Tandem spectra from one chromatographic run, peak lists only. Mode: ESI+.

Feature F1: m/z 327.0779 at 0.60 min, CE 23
> 50 %: 327.0786 | 15–50 %: 50.5441	61.7778	65.7214	72.3707	74.5761	100.3161	145.0493	148.7876	324.5167 | ≤ 15 %: 66.2453

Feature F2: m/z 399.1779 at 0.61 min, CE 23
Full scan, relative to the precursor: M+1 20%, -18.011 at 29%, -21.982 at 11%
> 50 %: 399.1776 | ≤ 15 %: 172.2147	202.0897	239.1983

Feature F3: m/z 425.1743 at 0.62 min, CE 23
> 50 %: 425.1747 | 15–50 %: 70.0583	101.0628	179.2027	192.1852	278.7403

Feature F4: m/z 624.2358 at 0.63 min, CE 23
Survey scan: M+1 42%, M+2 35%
> 50 %: 76.7683	93.3462	97.7709	115.6210	117.8346	176.6563	202.0896	397.5466 | 15–50 %: 66.0084	123.7996

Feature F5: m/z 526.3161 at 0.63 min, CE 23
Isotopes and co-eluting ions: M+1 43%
> 50 %: 56.9339	81.9977	89.9954	139.9295	217.0971	429.1617	489.8128

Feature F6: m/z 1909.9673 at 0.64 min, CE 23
> 50 %: 202.0894	400.3367	523.6615	651.0002	967.9885 | 15–50 %: 162.6184	222.1761

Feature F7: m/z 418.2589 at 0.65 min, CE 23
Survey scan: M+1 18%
> 50 %: 69.0056	86.8685	123.8432	372.3235

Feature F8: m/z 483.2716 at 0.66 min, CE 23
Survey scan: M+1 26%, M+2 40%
> 50 %: 64.0601	93.9824	202.9307	204.8529	211.2159	228.9614	424.8821

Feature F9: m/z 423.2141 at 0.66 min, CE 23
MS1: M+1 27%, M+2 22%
> 50 %: 423.2141 | ≤ 15 %: 94.0811	96.0807	188.0680	246.8408	312.3438	356.8829	406.2730

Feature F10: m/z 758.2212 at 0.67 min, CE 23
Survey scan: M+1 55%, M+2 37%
> 50 %: 299.0618	429.0887	503.1080 | 15–50 %: 149.0453	221.0847	239.0952	281.0510	355.0694	359.0280	415.0374 | ≤ 15 %: 80.9480	81.8702	88.9782	128.1360	171.9749	225.0433	266.7578	295.1042	337.9919	341.0150	344.6936	418.9962	440.2126	534.7026	706.7111	758.2253

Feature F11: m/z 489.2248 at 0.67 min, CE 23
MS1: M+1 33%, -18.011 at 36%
> 50 %: 489.2256 | ≤ 15 %: 145.0992	228.9665	383.6798	388.8096	478.1653

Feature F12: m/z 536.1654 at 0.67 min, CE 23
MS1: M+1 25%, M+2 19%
> 50 %: 73.9074	102.8751	107.0632	123.0394	149.1259	155.8390	228.9624	281.0511	299.0621

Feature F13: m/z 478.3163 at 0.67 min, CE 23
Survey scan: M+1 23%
> 50 %: 202.0895	212.8577	262.9449	272.8153	366.1979 | 15–50 %: 87.1242

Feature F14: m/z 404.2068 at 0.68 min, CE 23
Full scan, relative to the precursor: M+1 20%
> 50 %: 228.9635 | 15–50 %: 67.9930	71.9873	75.0370	129.9318	139.9334	202.0894	387.0073

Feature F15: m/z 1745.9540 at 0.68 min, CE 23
> 50 %: 203.0849 | 15–50 %: 157.3812	163.0671	169.3981	193.9277	388.2706	998.0378	1495.8354

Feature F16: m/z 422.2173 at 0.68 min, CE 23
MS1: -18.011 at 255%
> 50 %: 228.9660 | 15–50 %: 135.9691	242.1024	262.2079	281.8737	324.1917

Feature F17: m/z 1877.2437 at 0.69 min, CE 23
> 50 %: 167.2292	202.0893	246.1480	247.9436	277.8041	333.8646	559.5438	1477.4060

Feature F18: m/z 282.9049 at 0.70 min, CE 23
> 50 %: 53.9848	90.0087	165.8350	199.8580	201.0692	211.1909	249.2431	274.1369

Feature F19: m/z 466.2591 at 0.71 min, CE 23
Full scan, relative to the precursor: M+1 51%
> 50 %: 56.0014	69.9243	167.0482	191.0065	286.9011	426.0825

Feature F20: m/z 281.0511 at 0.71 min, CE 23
> 50 %: 281.0514 | 15–50 %: 79.0591	110.1509	169.8914	263.9025

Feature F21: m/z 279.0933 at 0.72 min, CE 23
> 50 %: 279.0935 | ≤ 15 %: 85.8998	100.9076	109.1460	111.0446	140.1623	202.0896

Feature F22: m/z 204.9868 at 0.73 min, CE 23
> 50 %: 204.9868 | 15–50 %: 88.9784 | ≤ 15 %: 115.0047	169.8288

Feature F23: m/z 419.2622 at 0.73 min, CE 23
> 50 %: 56.9498	107.0472	130.1071	153.9883	173.8981

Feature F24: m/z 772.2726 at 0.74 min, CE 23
> 50 %: 80.9480	102.0677	107.9877	114.1469	166.0246	239.0954	485.4288	698.7143

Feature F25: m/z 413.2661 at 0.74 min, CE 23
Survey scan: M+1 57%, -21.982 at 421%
> 50 %: 413.2661 | 15–50 %: 202.0895 | ≤ 15 %: 62.0085	66.9727	69.0846	81.9614	178.9440	221.9588	322.6830	328.3242

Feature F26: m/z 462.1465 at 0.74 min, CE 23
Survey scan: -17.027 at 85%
> 50 %: 53.9257	69.0652	86.9741	128.8435	136.9512	246.0860	434.9207

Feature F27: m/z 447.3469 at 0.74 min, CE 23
> 50 %: 82.9101	150.1901	223.0689	228.9625	303.7347	323.8438	340.3548	429.1444

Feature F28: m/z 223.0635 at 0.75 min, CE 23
> 50 %: 223.0638 | 15–50 %: 66.0110	80.9299	215.8803

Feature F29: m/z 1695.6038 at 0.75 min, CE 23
> 50 %: 189.3954	191.1481	533.6207	730.8853	745.1517	751.0308	1116.1917	1495.9950

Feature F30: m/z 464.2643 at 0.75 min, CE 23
> 50 %: 55.0750	182.8428	182.9398	228.9678	335.7147

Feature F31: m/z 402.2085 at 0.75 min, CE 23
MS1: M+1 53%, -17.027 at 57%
> 50 %: 104.1306	204.0276	210.7806	228.9636	240.0341	243.8319	277.7274	293.3047

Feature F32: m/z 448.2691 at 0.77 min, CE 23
> 50 %: 202.0775 | 15–50 %: 65.9846	104.0650	142.9738	208.1887	228.9669	255.0495

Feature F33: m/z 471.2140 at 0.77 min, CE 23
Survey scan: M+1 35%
> 50 %: 202.0779	471.2133 | 15–50 %: 191.9785	228.9668	244.8806 | ≤ 15 %: 169.9888	202.9619

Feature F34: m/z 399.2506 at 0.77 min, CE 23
> 50 %: 202.0776 | 15–50 %: 74.0943	112.9211	196.8897	203.0856	219.2669

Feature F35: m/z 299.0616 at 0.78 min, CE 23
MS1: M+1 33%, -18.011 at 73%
> 50 %: 202.0780 | 15–50 %: 63.0415	104.9052	138.1787	170.8835	225.1283	228.9641

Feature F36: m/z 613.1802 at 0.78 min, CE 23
> 50 %: 97.1241	196.2379	228.9664	356.0717	357.0663	358.0719 | 15–50 %: 83.0387	468.0319

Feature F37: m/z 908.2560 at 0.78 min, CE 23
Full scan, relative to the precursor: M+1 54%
> 50 %: 202.0783	228.9620 | 15–50 %: 118.9928	203.0836	372.2287	414.3326	425.8839	490.8265 | ≤ 15 %: 726.0833

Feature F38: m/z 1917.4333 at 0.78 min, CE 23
> 50 %: 202.0781 | 15–50 %: 214.7289	357.5908	454.9489	539.5169	844.6967	1734.4558 | ≤ 15 %: 167.0733	291.4718

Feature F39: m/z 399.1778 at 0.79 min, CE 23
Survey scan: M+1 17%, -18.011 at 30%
> 50 %: 399.1781 | ≤ 15 %: 54.0346	65.0404	67.0489	106.0679	131.8386	157.8186	198.0745	202.0774	221.0382	228.9600	353.6877	358.9821

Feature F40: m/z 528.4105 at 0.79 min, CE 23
> 50 %: 202.0773 | 15–50 %: 56.1740	64.6290	74.4725	80.7103	81.2513	96.1885	117.2180	132.2513	133.4895	137.3147	140.6647	277.1399	278.8694	335.5813	453.5880

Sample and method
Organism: Homo sapiens
MS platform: Thermo Orbitrap Exploris 240
Run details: material: cultured fibroblast cells; treatment: HCMV infection (TB40/E-GFP); strain: HFF-hTERT fibroblasts; time: 72 hours post infection; sample source: Primary human fibroblast cells (HFF); chromatography: Reversed phase; Phenomenex Kinetex C18 (100 x 2.1mm,2.6um)
Study: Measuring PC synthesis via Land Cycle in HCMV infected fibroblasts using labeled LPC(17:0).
